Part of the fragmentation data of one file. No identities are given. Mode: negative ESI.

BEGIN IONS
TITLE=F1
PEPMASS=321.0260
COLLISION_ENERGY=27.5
59.013 4
125.024 73
169.014 100
END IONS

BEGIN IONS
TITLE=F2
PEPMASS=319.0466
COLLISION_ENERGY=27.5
71.049 7
95.049 18
97.029 28
109.029 15
139.039 70
153.019 28
165.019 9
183.030 100
END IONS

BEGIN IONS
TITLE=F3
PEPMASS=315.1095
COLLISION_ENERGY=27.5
123.044 77
153.055 100
END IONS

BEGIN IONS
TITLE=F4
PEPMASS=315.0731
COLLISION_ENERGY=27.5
108.021 78
109.029 29
152.011 56
153.019 32
315.073 100
END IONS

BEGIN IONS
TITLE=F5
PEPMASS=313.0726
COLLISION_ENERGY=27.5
121.029 100
181.066 5
225.056 7
313.072 17
END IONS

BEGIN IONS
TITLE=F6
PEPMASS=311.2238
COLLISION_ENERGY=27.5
59.013 65
61.987 3
70.037 11
71.013 5
85.028 3
99.008 3
101.023 3
113.024 4
139.112 3
149.060 5
157.087 5
158.009 3
171.102 17
211.134 3
251.114 11
293.214 40
294.218 3
311.224 100
END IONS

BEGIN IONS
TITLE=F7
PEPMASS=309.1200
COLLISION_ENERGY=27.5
59.013 30
71.013 15
71.049 2
73.028 2
85.028 5
89.023 13
99.008 2
101.024 9
101.060 10
113.024 6
119.034 5
129.055 8
147.066 29
161.045 2
177.056 2
179.056 2
221.045 2
309.120 100
END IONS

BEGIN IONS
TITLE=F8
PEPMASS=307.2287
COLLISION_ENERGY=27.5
59.013 3
71.013 1
108.045 1
161.045 1
190.852 1
190.997 1
229.211 1
278.975 1
307.229 100
END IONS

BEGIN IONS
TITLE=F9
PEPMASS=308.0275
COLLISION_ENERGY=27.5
59.013 5
71.013 5
89.023 5
98.006 100
120.996 22
177.055 4
186.023 27
265.036 5
308.028 5
END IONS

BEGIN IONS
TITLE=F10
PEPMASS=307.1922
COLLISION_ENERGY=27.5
59.013 31
71.013 8
71.049 5
109.065 15
111.044 5
161.045 6
195.139 5
245.191 8
289.182 100
290.186 10
307.193 20
END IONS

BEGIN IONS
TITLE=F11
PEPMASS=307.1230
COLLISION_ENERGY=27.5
159.084 7
223.028 50
291.092 100
292.093 10
307.124 5
END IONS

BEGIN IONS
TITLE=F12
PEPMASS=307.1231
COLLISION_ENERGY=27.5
74.990 4
159.084 7
223.028 47
291.092 100
292.093 9
307.124 4
END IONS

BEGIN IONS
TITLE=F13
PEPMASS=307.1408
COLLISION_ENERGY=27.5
59.013 36
71.013 23
85.028 4
89.023 18
99.081 19
101.024 14
113.024 8
119.034 7
127.076 3
145.087 62
307.141 100
END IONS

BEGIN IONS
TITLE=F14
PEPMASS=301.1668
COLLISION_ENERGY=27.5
134.993 3
161.063 5
217.072 69
218.073 5
285.136 29
301.167 100
END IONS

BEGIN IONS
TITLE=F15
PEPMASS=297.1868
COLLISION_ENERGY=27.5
59.013 4
71.013 1
89.023 1
97.065 1
101.024 1
135.065 1
183.012 9
184.020 1
199.113 5
237.098 1
267.139 1
281.155 1
297.186 100
END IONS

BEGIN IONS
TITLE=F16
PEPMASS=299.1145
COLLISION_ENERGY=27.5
59.013 63
71.013 46
85.029 7
89.023 62
101.024 30
113.024 20
117.034 6
119.034 28
119.049 31
123.032 8
138.055 100
145.029 31
END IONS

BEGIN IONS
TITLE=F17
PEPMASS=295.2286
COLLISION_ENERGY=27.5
59.013 9
71.013 1
113.096 2
135.008 1
179.144 1
195.139 18
196.143 1
235.082 1
277.218 18
278.221 2
295.229 100
END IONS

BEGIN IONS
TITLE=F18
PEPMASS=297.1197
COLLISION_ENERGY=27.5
59.013 100
71.013 57
72.992 4
73.028 9
75.008 8
85.028 16
87.008 5
89.023 70
101.023 38
105.019 6
113.024 24
119.034 25
135.066 23
143.034 6
161.045 16
179.056 19
237.098 7
297.120 47
END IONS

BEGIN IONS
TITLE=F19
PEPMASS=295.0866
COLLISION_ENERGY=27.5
59.013 11
72.992 4
96.959 100
215.129 22
221.086 6
295.086 76
END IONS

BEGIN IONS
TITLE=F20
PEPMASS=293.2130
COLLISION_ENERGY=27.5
59.013 14
71.013 7
71.049 5
89.023 6
101.023 2
131.034 3
161.045 3
220.146 3
221.154 8
223.170 5
231.211 3
235.171 40
236.106 6
236.173 2
264.963 3
275.202 34
276.206 2
293.213 100
END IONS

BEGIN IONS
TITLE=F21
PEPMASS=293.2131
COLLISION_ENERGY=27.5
57.033 4
59.013 9
71.013 4
89.023 3
113.096 11
121.101 12
125.097 2
171.102 34
185.118 3
195.139 2
197.118 2
220.147 2
221.154 2
231.212 3
236.106 3
275.202 40
276.204 5
293.213 100
END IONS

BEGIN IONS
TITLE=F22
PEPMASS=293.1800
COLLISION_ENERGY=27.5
96.959 100
293.180 84
END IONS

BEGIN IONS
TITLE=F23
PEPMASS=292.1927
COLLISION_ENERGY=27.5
59.013 8
156.139 100
200.129 6
221.155 5
236.106 4
248.029 4
END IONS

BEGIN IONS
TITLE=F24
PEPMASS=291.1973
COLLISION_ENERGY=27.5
57.033 2
59.013 1
93.070 1
97.065 1
121.102 14
123.081 1
125.097 8
147.081 1
175.040 1
185.118 14
191.035 1
197.118 3
209.118 1
211.134 1
247.025 8
247.207 1
273.186 2
291.197 100
END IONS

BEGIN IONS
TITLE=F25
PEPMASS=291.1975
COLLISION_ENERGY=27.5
73.028 58
247.025 7
291.197 100
END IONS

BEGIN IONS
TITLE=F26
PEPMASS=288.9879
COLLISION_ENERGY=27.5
78.958 11
96.959 100
96.968 27
142.998 5
173.009 6
191.056 22
END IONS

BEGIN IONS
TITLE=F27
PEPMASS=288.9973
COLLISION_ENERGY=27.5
78.958 17
85.028 6
96.959 23
96.969 50
142.998 9
173.009 14
191.056 100
END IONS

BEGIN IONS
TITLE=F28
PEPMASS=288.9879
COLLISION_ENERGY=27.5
78.958 11
96.959 100
96.968 27
142.998 5
173.009 6
191.056 22
END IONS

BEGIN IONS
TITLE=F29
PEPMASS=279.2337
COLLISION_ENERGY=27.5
59.013 1
261.222 1
279.233 100
END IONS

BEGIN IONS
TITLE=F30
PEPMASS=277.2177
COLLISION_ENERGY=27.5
59.013 2
71.013 1
259.207 1
277.218 100
END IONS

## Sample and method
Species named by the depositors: Vernicia fordii
MS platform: Q Exactive
Title: Reference metabolome of Vernicia fordii, several tissues, redundant spectra removed
